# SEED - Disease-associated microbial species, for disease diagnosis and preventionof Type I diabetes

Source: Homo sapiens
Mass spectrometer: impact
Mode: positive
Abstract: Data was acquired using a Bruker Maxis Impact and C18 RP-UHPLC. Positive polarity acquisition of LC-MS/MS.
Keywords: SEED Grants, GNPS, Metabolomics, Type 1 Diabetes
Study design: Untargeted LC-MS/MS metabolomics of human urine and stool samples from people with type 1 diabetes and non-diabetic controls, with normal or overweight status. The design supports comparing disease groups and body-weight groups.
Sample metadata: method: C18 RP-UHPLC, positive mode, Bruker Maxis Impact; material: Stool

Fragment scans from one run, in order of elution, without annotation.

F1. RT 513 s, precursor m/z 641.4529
Peak m/z	relative abundance %
117.093	1
305.164	1
325.205	4
337.115	3
389.259	1
447.312	1
563.390	1
638.378	1
638.423	1
638.455	1
638.529	1
639.462	2
639.939	1
641.452	100

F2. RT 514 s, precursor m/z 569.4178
Peak m/z	relative abundance %
158.971	3
170.156	4
226.955	1
322.878	2
460.825	1
566.376	2
567.393	4
567.445	2
569.418	100

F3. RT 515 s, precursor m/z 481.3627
Peak m/z	relative abundance %
125.096	4
478.350	5
478.421	3
479.339	4
479.408	4
481.364	100

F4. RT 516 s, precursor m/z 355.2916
Peak m/z	relative abundance %
354.422	12
355.292	100
355.422	5

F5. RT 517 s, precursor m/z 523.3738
Peak m/z	relative abundance %
209.085	3
211.096	2
337.111	3
520.281	3
521.359	40
523.375	100

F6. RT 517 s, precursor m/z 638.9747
Peak m/z	relative abundance %
117.094	53
157.107	24
175.139	31
186.130	23
233.184	18
305.166	40
325.207	100
337.112	58
338.119	23
365.146	14
389.262	28
390.869	19
447.311	28
505.347	15
562.380	15
563.385	25
571.401	17
572.417	16
594.400	16
605.418	15
621.433	26
635.455	39
635.939	15
636.436	37
636.499	30
637.430	58
637.462	65

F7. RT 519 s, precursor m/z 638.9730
Peak m/z	relative abundance %
117.093	22
305.167	33
325.209	100
326.207	22
331.218	21
337.117	83
389.267	16
505.346	16
563.386	15
571.408	44
572.413	16
635.452	43
635.498	41
636.435	35
636.500	26
637.440	56

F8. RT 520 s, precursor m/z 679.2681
Peak m/z	relative abundance %
337.113	50
338.118	10
365.146	100
366.150	21
537.503	8
538.501	4
675.512	5
675.965	6
676.466	7
676.521	7
677.470	14

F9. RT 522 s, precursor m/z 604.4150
Peak m/z	relative abundance %
101.060	4
337.114	6
365.145	18
601.429	21
601.474	12
601.530	5
601.893	4
602.465	13
604.417	100

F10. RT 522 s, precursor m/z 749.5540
Peak m/z	relative abundance %
184.078	21
233.085	5
313.283	5
337.117	14
365.145	7
745.536	5
746.489	10
746.554	28
747.556	26
749.556	100

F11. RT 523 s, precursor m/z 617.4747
Peak m/z	relative abundance %
317.182	5
337.112	2
351.974	3
371.978	2
393.975	4
413.984	2
415.985	2
455.999	2
476.006	3
478.002	9
540.018	14
558.036	5
614.435	3
614.491	4
615.449	11
615.908	3
617.474	100

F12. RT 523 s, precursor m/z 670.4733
Peak m/z	relative abundance %
158.969	1
175.138	1
325.209	1
337.113	2
365.145	3
494.285	1
667.363	1
667.468	4
667.526	4
667.943	2
668.407	2
668.456	2
668.518	3
668.970	1
670.473	100

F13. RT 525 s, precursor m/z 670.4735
Peak m/z	relative abundance %
117.095	1
325.205	1
337.115	1
365.149	1
389.260	1
447.311	1
667.397	1
667.466	1
667.524	3
668.402	1
668.458	2
668.527	1
670.474	100

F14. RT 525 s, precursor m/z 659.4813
Peak m/z	relative abundance %
99.081	15
117.094	35
175.135	20
233.182	16
305.164	18
313.203	12
320.872	14
337.113	24
389.262	34
429.293	15
430.864	13
447.302	19
505.340	24
563.393	20
626.929	15
656.453	33
656.489	34
656.770	13
656.958	15
657.379	18
657.449	40
657.505	100
657.961	15
659.482	65

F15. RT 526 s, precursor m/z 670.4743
Peak m/z	relative abundance %
117.092	1
186.129	1
233.181	1
365.145	1
389.262	1
447.302	1
505.349	1
667.428	1
667.535	2
668.441	1
670.475	100

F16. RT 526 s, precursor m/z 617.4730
Peak m/z	relative abundance %
261.134	2
289.951	2
317.181	2
331.964	2
337.114	4
351.979	2
393.980	3
413.989	2
414.979	2
415.982	2
456.004	3
457.996	2
476.007	4
478.007	6
540.019	17
558.027	7
614.429	2
614.485	3
615.449	9
615.564	2
615.917	2
617.476	100

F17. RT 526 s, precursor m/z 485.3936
Peak m/z	relative abundance %
483.378	2
485.394	100

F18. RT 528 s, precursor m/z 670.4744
Peak m/z	relative abundance %
117.095	1
389.262	1
407.215	1
447.304	1
505.343	1
563.392	1
621.432	1
667.437	1
667.478	1
667.526	1
668.529	1
670.474	100

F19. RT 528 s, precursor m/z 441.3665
Peak m/z	relative abundance %
425.346	4
439.334	5
439.397	2
441.367	100

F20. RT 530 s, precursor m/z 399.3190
Peak m/z	relative abundance %
337.108	5
397.338	18
399.318	100

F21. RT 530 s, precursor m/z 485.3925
Peak m/z	relative abundance %
437.349	2
483.355	5
485.393	100

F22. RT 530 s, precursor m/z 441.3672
Peak m/z	relative abundance %
438.354	6
439.362	5
441.365	100

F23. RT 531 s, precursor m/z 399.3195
Peak m/z	relative abundance %
337.115	8
397.340	46
399.319	100

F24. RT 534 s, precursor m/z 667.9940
Peak m/z	relative abundance %
215.022	16
233.080	21
256.968	14
311.303	16
325.197	16
337.115	37
356.309	18
365.147	41
389.264	21
459.338	100
460.335	14
505.349	18
524.512	23
619.434	14
664.473	35
664.565	20
664.613	32
664.958	20
665.508	96
665.618	31
666.444	24

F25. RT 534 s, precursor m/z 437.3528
Peak m/z	relative abundance %
95.087	2
121.106	2
133.107	2
135.123	2
137.133	3
184.891	3
187.152	3
219.184	2
235.176	2
287.245	6
419.340	3
435.281	3
437.353	100

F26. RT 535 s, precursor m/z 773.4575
Peak m/z	relative abundance %
337.115	33
338.119	6
459.335	100
460.338	35
461.339	5

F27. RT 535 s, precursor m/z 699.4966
Peak m/z	relative abundance %
120.968	2
125.001	2
164.011	6
184.078	31
186.128	1
226.953	1
261.116	2
311.302	2
349.197	2
350.197	2
459.336	4
460.344	2
537.504	3
559.472	2
669.465	2
696.458	4
697.135	2
697.477	10
697.981	5
699.495	100

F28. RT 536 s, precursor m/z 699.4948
Peak m/z	relative abundance %
117.095	1
120.968	1
164.013	4
175.140	1
184.078	24
185.078	1
186.127	1
226.956	2
309.289	1
337.115	2
338.117	1
339.296	1
349.196	2
459.329	1
537.507	3
559.482	1
560.481	1
657.455	2
696.480	2
696.570	1
696.764	1
696.968	2
697.476	5
697.979	4
699.495	100

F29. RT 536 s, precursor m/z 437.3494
Peak m/z	relative abundance %
109.102	11
121.105	12
147.122	7
149.137	8
184.895	7
189.170	8
233.195	26
235.174	10
287.245	27
419.342	7
423.364	14
435.287	11
437.352	100

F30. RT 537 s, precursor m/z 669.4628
Peak m/z	relative abundance %
90.980	8
143.111	10
233.085	9
311.304	6
325.205	6
365.146	14
459.331	7
666.403	6
666.515	24
666.765	9
666.947	7
667.102	19
667.456	37
667.527	27
667.752	7
669.465	100

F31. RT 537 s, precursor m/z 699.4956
Peak m/z	relative abundance %
117.094	1
120.971	1
164.013	2
175.138	1
184.078	10
226.956	1
291.223	1
311.307	1
331.223	1
337.111	1
349.191	1
401.238	1
447.302	1
505.350	1
537.508	1
538.506	1
559.477	1
563.401	1
657.463	1
696.500	1
696.970	1
697.478	2
697.981	1
699.494	100

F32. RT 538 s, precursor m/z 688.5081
Peak m/z	relative abundance %
117.095	9
157.125	14
175.138	12
233.184	5
313.207	8
331.216	7
389.260	11
423.375	5
447.302	16
505.349	12
563.390	10
621.438	9
655.948	7
679.471	8
685.434	7
685.505	26
686.407	11
686.468	100
686.866	6
686.968	81

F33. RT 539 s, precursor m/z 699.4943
Peak m/z	relative abundance %
120.968	1
164.014	1
175.136	1
184.078	5
186.130	1
233.178	1
349.193	1
389.260	1
447.300	1
505.347	1
559.484	1
563.384	1
664.456	1
696.464	1
697.474	1
697.979	1
699.493	100

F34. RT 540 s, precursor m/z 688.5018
Peak m/z	relative abundance %
99.083	6
117.095	12
157.127	7
175.136	5
227.131	6
313.210	9
331.215	7
389.259	15
437.216	5
447.300	14
503.339	4
505.340	15
549.502	5
563.389	5
621.429	4
655.448	4
655.944	7
679.470	9
685.364	5
685.494	21
686.375	4
686.467	100
686.538	11
686.968	72
688.511	13

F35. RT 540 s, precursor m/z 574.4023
Peak m/z	relative abundance %
261.115	13
337.110	13
338.117	6
365.143	10
527.539	9
571.433	85
572.435	37
572.544	6
574.401	100

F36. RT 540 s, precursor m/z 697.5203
Peak m/z	relative abundance %
99.084	9
117.093	34
157.107	14
164.012	17
175.138	11
186.128	13
233.182	11
331.212	10
337.108	18
349.194	9
389.257	16
401.242	10
447.303	19
505.348	28
506.355	15
537.503	13
545.374	10
559.481	10
563.385	23
621.436	22
631.473	9
664.464	13
679.477	15
693.477	9
694.474	100
695.247	11
695.482	39
695.584	12

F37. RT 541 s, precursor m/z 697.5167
Peak m/z	relative abundance %
115.080	17
117.095	34
164.014	50
175.137	42
186.129	29
215.149	15
233.182	26
313.204	19
331.216	19
337.115	27
349.193	20
371.250	14
389.262	38
390.257	18
447.304	54
505.344	61
506.353	27
537.500	18
559.481	17
563.392	40
621.431	35
664.455	19
664.951	35
679.473	18
680.492	15
694.479	100
695.482	91

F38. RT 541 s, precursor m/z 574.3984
Peak m/z	relative abundance %
233.084	7
261.115	19
322.877	5
337.112	29
365.146	26
527.548	9
571.429	100
572.433	31
574.400	99

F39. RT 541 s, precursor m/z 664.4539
Peak m/z	relative abundance %
337.115	5
365.146	22
366.147	6
523.485	4
660.522	4
661.463	11
661.503	9
662.458	21
662.599	8
662.950	13
664.456	100

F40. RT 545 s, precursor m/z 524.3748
Peak m/z	relative abundance %
184.893	4
481.376	3
521.368	4
522.363	3
522.401	5
522.612	4
524.374	100

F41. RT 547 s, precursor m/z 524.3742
Peak m/z	relative abundance %
521.369	4
521.402	9
522.397	8
522.606	3
524.374	100

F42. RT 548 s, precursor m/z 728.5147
Peak m/z	relative abundance %
146.984	2
164.013	1
184.080	3
337.115	2
337.283	1
447.305	1
542.502	2
543.507	1
544.517	2
599.442	4
600.443	4
618.780	1
666.502	1
668.516	3
669.519	1
683.475	1
724.494	2
724.990	11
725.495	14
725.855	9
725.991	5
726.187	6
726.525	4
726.849	2
726.987	1
728.517	100

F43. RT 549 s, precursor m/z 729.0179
Peak m/z	relative abundance %
146.984	1
175.138	2
184.081	1
313.207	1
337.109	2
365.142	1
447.299	1
505.347	2
543.500	1
544.510	2
563.387	2
599.447	3
600.444	1
621.430	1
668.510	2
684.462	1
725.507	7
725.852	7
725.987	3
726.183	5
726.448	1
726.520	4
727.461	1
729.018	100

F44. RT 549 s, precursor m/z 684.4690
Peak m/z	relative abundance %
337.116	5
338.109	4
339.117	3
365.143	5
366.147	7
367.148	6
368.157	2
661.477	5
661.966	6
680.628	2
680.964	17
681.245	3
681.463	20
681.616	11
681.885	3
681.967	5
682.464	4
682.515	4
682.612	4
684.469	100

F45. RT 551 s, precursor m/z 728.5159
Peak m/z	relative abundance %
117.096	1
175.137	1
184.081	1
186.129	1
337.110	1
389.267	1
447.303	1
505.345	1
544.518	1
599.448	2
600.446	1
668.512	1
724.482	1
724.984	3
725.421	1
725.505	3
725.852	3
725.988	1
726.183	2
726.520	2
728.517	100

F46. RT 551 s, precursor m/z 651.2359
Peak m/z	relative abundance %
337.113	100
338.116	21
648.465	6
649.342	61
649.461	4

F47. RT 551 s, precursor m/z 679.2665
Peak m/z	relative abundance %
337.114	43
338.116	10
365.145	100
366.147	23
537.499	7
677.484	5

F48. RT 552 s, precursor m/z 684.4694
Peak m/z	relative abundance %
337.108	2
338.118	4
339.120	4
365.144	3
366.151	6
367.155	6
627.373	3
649.337	3
661.476	6
661.959	2
680.735	2
680.961	16
681.460	13
681.528	6
681.602	4
681.963	4
682.468	5
682.591	3
684.469	100

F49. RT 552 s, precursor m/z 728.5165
Peak m/z	relative abundance %
117.095	1
175.138	1
337.113	1
389.264	1
447.309	1
505.344	1
599.447	1
621.433	1
724.990	1
725.508	2
725.850	2
726.185	1
726.516	1
728.516	100

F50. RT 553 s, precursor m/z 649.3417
Peak m/z	relative abundance %
337.113	100
338.118	17
649.343	73

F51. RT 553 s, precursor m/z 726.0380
Peak m/z	relative abundance %
117.093	11
157.107	10
164.012	7
175.138	13
186.128	13
233.181	11
313.207	8
331.223	10
337.113	100
338.115	16
361.284	7
371.247	7
389.262	13
447.303	20
505.346	25
544.526	12
563.391	15
599.438	9
621.436	17
667.348	10
668.511	8
679.473	11
722.492	8
723.412	27
723.503	8
723.544	6
724.409	18
724.484	52
